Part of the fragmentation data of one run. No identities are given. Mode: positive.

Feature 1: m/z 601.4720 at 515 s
601.464 | 1000
599.445 | 312
345.201 | 216
598.489 | 203
287.180 | 198
271.179 | 170
347.212 | 168
585.455 | 162
585.503 | 162
287.203 | 155
585.436 | 155
259.191 | 154
523.392 | 144
129.035 | 121
119.090 | 119
184.142 | 119
189.178 | 119
299.266 | 119
197.120 | 118
583.521 | 116
83.079 | 113
345.274 | 111
339.275 | 109
313.278 | 108
247.118 | 105
291.211 | 105
236.169 | 103
253.169 | 103
254.259 | 101
583.446 | 101
503.093 | 100
583.397 | 100
179.096 | 98
240.193 | 98
162.103 | 96
362.230 | 96

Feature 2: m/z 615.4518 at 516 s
287.207 | 1000
597.468 | 963
273.194 | 650
598.456 | 553
259.186 | 292
361.248 | 257
311.258 | 240
288.205 | 209
325.283 | 185
597.529 | 153
599.483 | 153
613.516 | 144
259.218 | 134
274.206 | 134
599.456 | 123
293.195 | 118
613.474 | 113
255.179 | 112
269.196 | 103
360.222 | 99
298.260 | 98
347.164 | 95
124.080 | 91
260.217 | 89
297.248 | 89
159.094 | 86
243.216 | 85
286.000 | 85
600.478 | 84
362.268 | 82
229.165 | 81
188.132 | 80
313.265 | 80
392.276 | 80
373.333 | 78
141.101 | 77

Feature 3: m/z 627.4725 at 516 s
299.204 | 1000
609.444 | 970
610.455 | 759
271.178 | 604
273.183 | 506
117.095 | 430
339.302 | 421
347.215 | 402
609.515 | 375
611.508 | 360
281.210 | 354
610.517 | 354
373.233 | 344
189.179 | 317
300.229 | 317
271.154 | 311
109.101 | 308
301.230 | 299
281.169 | 277
311.286 | 271
610.497 | 265
207.177 | 253
274.205 | 253
191.152 | 244
345.219 | 244
93.064 | 232
135.837 | 229
187.154 | 229
155.147 | 226
411.361 | 226
118.089 | 223
99.042 | 216
129.094 | 216
239.127 | 210
373.274 | 210
257.183 | 207

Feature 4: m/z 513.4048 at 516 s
142.943 | 1000
511.400 | 724
179.085 | 686
123.077 | 657
233.173 | 648
248.179 | 638
207.166 | 619
511.287 | 581
495.385 | 572
283.143 | 514
233.116 | 495
175.058 | 476
209.133 | 467
300.295 | 438
251.136 | 429
496.469 | 429
209.099 | 410
262.141 | 410
387.308 | 410
441.365 | 410
493.358 | 362
259.219 | 352
511.346 | 352
191.128 | 324
239.165 | 305
493.456 | 305
495.332 | 286
511.252 | 267
216.203 | 229
165.183 | 219
274.259 | 219
319.343 | 191
507.155 | 191
357.118 | 172

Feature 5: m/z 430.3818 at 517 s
430.379 | 1000
411.347 | 208
393.352 | 160
229.163 | 131
175.117 | 94
191.139 | 88
233.241 | 82
187.154 | 79
231.172 | 78
198.138 | 77
189.131 | 76
215.145 | 76
233.161 | 68
173.134 | 67
199.151 | 66
163.134 | 64
225.171 | 64
226.154 | 62
378.332 | 61
285.264 | 60
177.151 | 57
287.160 | 57
341.387 | 56
82.081 | 53
222.205 | 53
253.203 | 53
168.157 | 52
245.209 | 51
395.340 | 51
184.130 | 50
229.207 | 50
369.356 | 50
370.363 | 50
145.121 | 49
411.014 | 49
211.003 | 48

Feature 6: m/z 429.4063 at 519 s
175.101 | 1000
123.124 | 879
95.087 | 859
427.279 | 846
175.137 | 772
254.200 | 712
411.423 | 698
197.170 | 638
121.091 | 604
160.123 | 570
169.101 | 557
185.163 | 537
324.291 | 483
411.355 | 477
214.159 | 470
195.107 | 450
203.144 | 450
255.239 | 443
427.359 | 443
115.081 | 436
170.108 | 436
184.083 | 436
173.105 | 430
427.331 | 423
177.135 | 409
232.215 | 409
273.249 | 409
299.153 | 409
113.055 | 403
293.284 | 403
95.045 | 389
233.145 | 383
244.226 | 383
245.204 | 383
185.126 | 376
253.208 | 376

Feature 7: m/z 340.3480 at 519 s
338.344 | 1000
141.172 | 500
163.073 | 494
95.098 | 415
258.049 | 384
267.157 | 354
181.196 | 348
268.291 | 348
278.151 | 323
183.109 | 317
321.181 | 311
321.299 | 311
303.241 | 274
323.227 | 250
318.023 | 244
305.143 | 159
298.257 | 152
338.119 | 128
193.136 | 116

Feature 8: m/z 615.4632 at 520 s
273.186 | 1000
597.446 | 449
598.455 | 379
411.357 | 374
87.041 | 324
613.424 | 269
173.119 | 235
613.461 | 233
385.359 | 216
299.263 | 210
613.495 | 210
599.465 | 208
270.243 | 191
333.185 | 186
325.270 | 183
173.139 | 180
175.108 | 180
181.126 | 172
535.434 | 166
195.111 | 163
301.246 | 163
195.137 | 161
336.284 | 155
362.250 | 155
231.160 | 150
299.207 | 150
347.223 | 150
119.089 | 144
233.170 | 144
285.192 | 144
295.288 | 144
297.236 | 144
515.303 | 144
308.294 | 141
189.152 | 139
274.195 | 139

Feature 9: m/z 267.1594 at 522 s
267.156 | 1000
140.079 | 273
249.153 | 270
203.154 | 243
170.111 | 210
239.035 | 195
95.017 | 186
99.040 | 177
250.154 | 177
221.106 | 156
185.115 | 144
243.036 | 144
212.141 | 111
265.145 | 111
249.185 | 93

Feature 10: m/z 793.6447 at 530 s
145.120 | 1000
117.090 | 552
146.127 | 463
289.240 | 427
175.137 | 338
233.176 | 173
291.215 | 148
118.095 | 111
87.042 | 109
361.304 | 107
290.241 | 103
225.157 | 97
199.156 | 85
176.113 | 78
203.125 | 78
433.367 | 76
217.191 | 73
791.507 | 71
189.127 | 69
279.190 | 68
127.147 | 67
295.252 | 67
175.109 | 65
262.707 | 64
273.124 | 62
612.460 | 59
179.104 | 57
176.137 | 56
241.213 | 56
605.640 | 56
349.254 | 55
153.088 | 54
231.193 | 54
773.547 | 54
283.200 | 53
503.525 | 53

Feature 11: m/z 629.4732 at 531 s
273.188 | 1000
611.470 | 801
301.218 | 621
339.291 | 359
612.471 | 329
629.482 | 196
375.253 | 188
340.295 | 178
311.259 | 129
347.222 | 125
97.101 | 109
313.270 | 108
245.193 | 98
274.185 | 97
325.274 | 83
302.225 | 77
95.049 | 67
288.208 | 55
273.224 | 53
117.087 | 52
191.111 | 51
281.256 | 51
614.466 | 51
98.073 | 50
175.152 | 50
191.184 | 49
100.109 | 48
271.210 | 47
312.259 | 47
348.228 | 47
271.266 | 46
221.226 | 45
551.425 | 45
427.372 | 45
365.225 | 44
177.164 | 42

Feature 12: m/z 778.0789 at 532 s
694.000 | 1000
778.079 | 432
736.046 | 277
203.124 | 185
694.977 | 154
283.266 | 141
775.556 | 129
485.348 | 128
246.163 | 126
737.043 | 126
231.140 | 124
649.448 | 124
561.979 | 123
319.934 | 121
227.898 | 111
317.923 | 111
774.580 | 111
449.965 | 108
775.512 | 108
267.184 | 106
154.083 | 105
339.954 | 105
186.150 | 102
111.082 | 98
225.136 | 98
762.590 | 98
774.554 | 97
227.193 | 95
118.089 | 92
249.881 | 90
268.924 | 90
563.003 | 88
261.156 | 87
279.221 | 83
601.495 | 83
321.245 | 82

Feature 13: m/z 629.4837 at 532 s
273.189 | 1000
611.479 | 815
301.219 | 791
612.478 | 334
339.288 | 270
375.253 | 226
629.487 | 222
311.255 | 215
302.217 | 178
613.478 | 173
312.262 | 171
275.197 | 154
274.192 | 124
311.279 | 111
303.213 | 109
107.083 | 99
237.155 | 95
259.210 | 86
125.088 | 81
313.296 | 81
117.086 | 80
175.112 | 76
87.039 | 75
112.088 | 71
304.217 | 71
300.215 | 70
283.217 | 67
375.192 | 67
347.228 | 65
537.440 | 65
281.254 | 64
165.131 | 60
618.003 | 60
161.125 | 60
387.233 | 60
611.200 | 60

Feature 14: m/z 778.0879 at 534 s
693.999 | 1000
449.962 | 169
736.049 | 149
694.985 | 136
775.573 | 119
561.974 | 116
341.202 | 102
225.939 | 98
197.122 | 86
774.577 | 83
191.181 | 81
245.155 | 78
107.085 | 76
109.066 | 75
115.073 | 75
397.369 | 75
291.242 | 74
251.158 | 73
433.288 | 73
253.210 | 71
203.121 | 70
261.175 | 70
231.166 | 67
502.295 | 66
252.965 | 65
500.021 | 63
415.286 | 62
737.052 | 62
275.981 | 61
298.910 | 61
483.285 | 61
369.974 | 60
429.976 | 60
284.256 | 59
349.235 | 57
534.357 | 57

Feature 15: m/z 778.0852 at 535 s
693.980 | 1000
736.028 | 263
694.994 | 242
245.941 | 199
175.129 | 136
775.552 | 132
317.945 | 123
248.916 | 117
561.988 | 114
233.172 | 106
251.166 | 102
360.915 | 102
469.946 | 99
737.039 | 99
101.062 | 97
207.977 | 97
331.252 | 96
695.982 | 96
181.082 | 93
277.923 | 90
283.261 | 90
99.045 | 86
117.094 | 86
603.408 | 84
291.222 | 83
733.535 | 80
246.920 | 79
744.526 | 79
101.092 | 77
253.207 | 77
352.224 | 77
257.223 | 76
303.193 | 74
181.113 | 73
195.130 | 73
241.932 | 72

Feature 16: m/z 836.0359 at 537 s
836.036 | 1000
323.206 | 316
199.170 | 288
144.067 | 245
807.997 | 241
833.591 | 236
117.089 | 234
215.159 | 210
675.994 | 208
257.166 | 203
173.152 | 198
227.188 | 186
171.100 | 184
225.183 | 175
319.934 | 165
115.112 | 163
272.189 | 158
371.233 | 158
477.151 | 158
96.023 | 151
298.042 | 151
109.104 | 146
177.146 | 146
554.361 | 137
471.963 | 134
159.121 | 132
283.267 | 132
306.156 | 132
123.074 | 130
401.235 | 125
818.616 | 125
677.511 | 123
241.201 | 116
519.338 | 116
539.382 | 111
549.498 | 111

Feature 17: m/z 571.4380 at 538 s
273.186 | 1000
281.237 | 818
317.215 | 764
571.445 | 439
551.441 | 236
127.081 | 234
142.945 | 222
311.242 | 214
259.162 | 199
219.204 | 197
245.181 | 185
101.057 | 182
535.391 | 179
169.198 | 177
255.224 | 177
318.210 | 171
227.184 | 160
252.259 | 157
504.454 | 157
529.350 | 148
283.273 | 137
309.210 | 137
343.240 | 137
107.084 | 131
409.084 | 128
409.346 | 125
274.188 | 122
361.186 | 120
552.531 | 120
555.508 | 117
282.254 | 114
262.253 | 111
109.024 | 103
117.091 | 100
491.393 | 97
309.259 | 94

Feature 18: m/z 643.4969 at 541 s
287.203 | 1000
315.238 | 498
411.366 | 480
625.491 | 462
270.241 | 394
531.247 | 311
625.445 | 292
339.280 | 285
269.248 | 274
113.100 | 271
166.092 | 267
288.209 | 256
249.156 | 253
340.288 | 253
173.143 | 249
211.135 | 235
215.170 | 231
235.132 | 227
361.236 | 227
587.343 | 209
640.971 | 209
259.129 | 206
231.197 | 199
325.262 | 199
232.172 | 191
269.139 | 188
202.138 | 184
311.249 | 184
532.240 | 184
265.140 | 181
313.272 | 181
385.245 | 181
564.279 | 181
595.394 | 181
513.396 | 177
627.494 | 170

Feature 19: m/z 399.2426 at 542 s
299.161 | 1000
199.101 | 226
241.151 | 209
361.252 | 206
84.079 | 195
381.267 | 174
273.235 | 164
299.215 | 160
235.174 | 157
300.177 | 157
351.284 | 136
95.087 | 132
199.079 | 122
350.270 | 118
397.286 | 73

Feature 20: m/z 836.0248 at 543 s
836.032 | 1000
175.133 | 350
807.994 | 347
299.931 | 251
283.260 | 218
267.214 | 206
193.148 | 194
340.915 | 186
808.055 | 186
177.120 | 171
506.344 | 171
115.108 | 169
117.092 | 169
289.238 | 169
319.939 | 166
174.112 | 164
269.241 | 164
237.956 | 161
294.205 | 161
542.404 | 159
243.166 | 154
676.011 | 146
153.990 | 136
576.485 | 136
409.277 | 134
165.083 | 131
507.416 | 131
519.402 | 131
578.432 | 131
662.524 | 129
330.962 | 127
323.298 | 124
165.127 | 122
242.189 | 122
481.318 | 122
197.000 | 119

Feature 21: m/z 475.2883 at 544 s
363.158 | 1000
251.053 | 927
419.237 | 650
307.105 | 482
307.135 | 277
252.061 | 238
98.985 | 233
173.139 | 219
308.119 | 210
349.194 | 207
193.088 | 193
127.075 | 188
199.088 | 188
233.004 | 177
137.054 | 174
175.082 | 157
258.176 | 157
309.095 | 148
215.137 | 146
97.108 | 143
419.184 | 140
181.104 | 137
292.088 | 137
413.117 | 137
229.227 | 134
291.271 | 132
420.226 | 132
146.100 | 118
169.193 | 115
364.149 | 109
473.339 | 106
313.219 | 104
421.247 | 98
473.420 | 50
366.172 | 36
171.046 | 31

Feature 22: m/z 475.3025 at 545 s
363.175 | 1000
419.234 | 793
307.108 | 744
251.042 | 688
473.392 | 617
364.175 | 462
308.111 | 327
111.067 | 301
121.105 | 290
283.162 | 248
124.084 | 244
267.153 | 241
420.225 | 241
184.058 | 226
295.274 | 214
473.287 | 214
439.263 | 203
422.244 | 195
287.201 | 192
282.297 | 188
163.075 | 184
293.294 | 154
472.336 | 150
472.466 | 147
377.217 | 139
419.297 | 139
348.141 | 132
252.045 | 128
350.235 | 128
239.130 | 117
329.198 | 117
421.246 | 113
473.339 | 94
397.274 | 90
392.317 | 83
404.928 | 49

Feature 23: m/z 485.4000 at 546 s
271.163 | 1000
271.208 | 956
273.173 | 717
189.157 | 613
272.188 | 355
195.178 | 258
439.352 | 245
123.124 | 217
198.165 | 214
109.101 | 211
111.072 | 208
91.050 | 201
121.096 | 201
190.151 | 198
253.166 | 195
120.106 | 182
324.336 | 176
147.104 | 167
383.169 | 160
124.094 | 157
107.083 | 151
233.039 | 135
257.217 | 135
266.990 | 135
190.172 | 126
207.177 | 120
253.138 | 120
122.120 | 116
163.151 | 116
161.142 | 110
265.137 | 101
309.158 | 94
483.459 | 85
287.247 | 50
269.754 | 41

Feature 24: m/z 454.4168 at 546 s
244.218 | 1000
226.210 | 749
452.489 | 581
240.223 | 534
212.186 | 513
452.443 | 315
161.105 | 305
185.165 | 298
191.080 | 254
197.159 | 254
254.250 | 244
259.246 | 244
219.192 | 240
183.173 | 211
437.441 | 208
359.252 | 204
105.066 | 197
161.129 | 194
364.262 | 190
240.252 | 186
258.240 | 183
244.253 | 165
259.222 | 161
365.222 | 154
227.191 | 151
227.220 | 151
241.224 | 151
255.176 | 122
255.016 | 108
230.196 | 100
258.277 | 75
407.236 | 75
233.146 | 65
226.763 | 54

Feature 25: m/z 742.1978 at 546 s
299.068 | 1000
503.113 | 378
239.102 | 291
429.087 | 218
505.129 | 215
430.103 | 213
359.035 | 205
503.047 | 197
504.108 | 182
503.077 | 178
300.043 | 153
345.975 | 152
221.097 | 143
298.996 | 136
361.037 | 133
285.014 | 130
504.167 | 129
416.050 | 122
355.076 | 121
431.100 | 120
175.138 | 118
739.544 | 118
301.059 | 113
239.076 | 109
540.390 | 106
225.046 | 105
358.999 | 105
262.189 | 100
344.986 | 98
133.086 | 93
281.091 | 91
303.065 | 90
739.578 | 90
113.066 | 89
233.181 | 89
410.324 | 87

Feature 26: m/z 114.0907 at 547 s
114.092 | 1000
96.079 | 96

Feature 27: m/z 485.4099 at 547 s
271.173 | 1000
271.143 | 721
271.224 | 676
253.208 | 322
272.163 | 273
109.105 | 266
219.176 | 263
483.417 | 250
95.095 | 247
482.405 | 234
208.185 | 231
155.130 | 224
207.172 | 221
211.125 | 221
248.227 | 201
482.537 | 198
291.242 | 188
186.102 | 182
93.075 | 175
189.155 | 169
272.239 | 169
168.162 | 159
273.184 | 156
283.265 | 149
370.263 | 143
239.226 | 140
156.158 | 130
253.174 | 130
395.408 | 130
253.145 | 123
91.060 | 120
115.075 | 120
254.196 | 120
257.216 | 120
299.189 | 120
299.210 | 117

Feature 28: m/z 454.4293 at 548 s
452.485 | 1000
226.220 | 365
244.223 | 281
454.427 | 269
245.214 | 201
175.148 | 186
254.245 | 161
240.225 | 135
155.074 | 133
227.203 | 128
258.231 | 128
270.320 | 126
161.146 | 124
212.185 | 124
240.062 | 122
226.264 | 104
281.089 | 103
311.267 | 103
183.177 | 99
207.138 | 99
212.228 | 95
224.097 | 93
300.254 | 93
241.235 | 89
200.192 | 87
408.333 | 85
272.266 | 83
198.184 | 79
256.263 | 66
396.378 | 62
175.081 | 43

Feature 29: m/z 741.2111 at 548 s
299.066 | 1000
300.068 | 536
503.121 | 420
505.117 | 357
359.035 | 339
429.097 | 315
175.134 | 306
117.092 | 297
233.182 | 269
357.070 | 246
215.169 | 207
504.117 | 200
431.083 | 174
239.103 | 169
355.076 | 167
430.132 | 167
343.319 | 153
87.044 | 148
415.032 | 148
593.333 | 148
265.170 | 137
301.165 | 135
349.263 | 135
398.995 | 135
599.458 | 132
155.112 | 128
97.062 | 125
281.058 | 125
301.079 | 125
283.287 | 123
430.095 | 121
563.086 | 121
81.028 | 118
167.056 | 118
135.115 | 116
282.253 | 111

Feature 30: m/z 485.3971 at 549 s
271.169 | 1000
91.053 | 422
272.176 | 270
189.161 | 222
95.086 | 166
483.368 | 146
271.227 | 143
283.212 | 119
123.113 | 118
123.088 | 116
313.235 | 112
432.287 | 112
483.541 | 110
393.320 | 96
466.292 | 96
240.198 | 91
465.374 | 89
115.073 | 85
467.385 | 81
124.090 | 77
347.319 | 75
253.186 | 73
369.341 | 71
175.129 | 69
203.119 | 69
449.371 | 64
482.504 | 64
423.092 | 62
302.191 | 60
149.094 | 56
253.160 | 56
169.122 | 48
274.196 | 46
483.463 | 40
483.733 | 35
225.175 | 29

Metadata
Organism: Homo sapiens
Instrument: maXis
Study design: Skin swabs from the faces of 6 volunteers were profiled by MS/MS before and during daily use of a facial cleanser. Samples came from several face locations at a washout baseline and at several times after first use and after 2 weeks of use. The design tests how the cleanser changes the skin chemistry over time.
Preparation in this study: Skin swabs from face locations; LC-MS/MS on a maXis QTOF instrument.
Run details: treatment: Colgate facial cleanser; material: facial skin swab; time: day 1, 4 hours after first use
Study: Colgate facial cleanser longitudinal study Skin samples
